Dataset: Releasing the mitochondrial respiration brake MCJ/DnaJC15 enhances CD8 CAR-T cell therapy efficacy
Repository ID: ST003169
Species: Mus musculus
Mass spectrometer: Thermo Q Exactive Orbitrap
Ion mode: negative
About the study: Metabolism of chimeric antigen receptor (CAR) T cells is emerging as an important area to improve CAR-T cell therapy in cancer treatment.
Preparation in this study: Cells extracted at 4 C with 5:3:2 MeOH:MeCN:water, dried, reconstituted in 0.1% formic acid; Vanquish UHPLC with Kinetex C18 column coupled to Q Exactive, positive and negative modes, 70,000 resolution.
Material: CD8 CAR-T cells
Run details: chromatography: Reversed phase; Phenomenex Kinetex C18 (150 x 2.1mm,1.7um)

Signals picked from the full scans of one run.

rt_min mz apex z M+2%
0.75 354.926 5.0e5 - -
0.75 280.926 2.4e5 - -
0.75 278.994 2.2e5 - -
0.75 208.977 1.7e5 - -
0.75 320.924 1.1e5 - -
0.75 78.919 4.0e5 - -
0.75 160.038 1.2e5 - -
0.75 236.941 5.6e5 - -
0.75 189.994 5.0e5 - -
0.75 217.989 3.5e5 - -
0.75 78.998 3.2e5 - -
0.75 264.936 2.2e5 - -
0.75 226.957 2.1e5 - -
0.75 308.926 1.2e5 - -
0.76 189.871 9.7e4 - -
0.76 228.956 9.5e4 - -
0.76 358.893 3.8e5 - -
0.76 91.004 3.0e5 - -
0.76 66.010 1.7e5 - -
0.76 398.896 1.1e5 - -
0.76 267.085 1.1e5 - -
0.76 164.962 8.8e4 - -
0.76 158.979 8.2e4 - -
0.76 286.929 8.0e4 - -
0.76 570.865 7.9e4 - -
0.77 126.965 5.4e5 - -
0.77 331.896 3.2e5 - -
0.77 359.890 2.4e5 - -
0.77 239.916 1.6e5 - -
0.77 373.906 1.5e5 - -
0.77 285.932 1.3e5 - -
0.77 148.919 1.0e5 - -
0.77 87.009 5.4e5 - -
0.77 271.916 5.2e5 - -
0.77 207.931 3.6e5 - -
0.77 205.840 3.4e5 - -
0.77 88.004 2.8e5 - -
0.77 187.874 2.3e5 - -
0.77 272.914 2.1e5 - -
0.77 209.834 1.5e5 - -
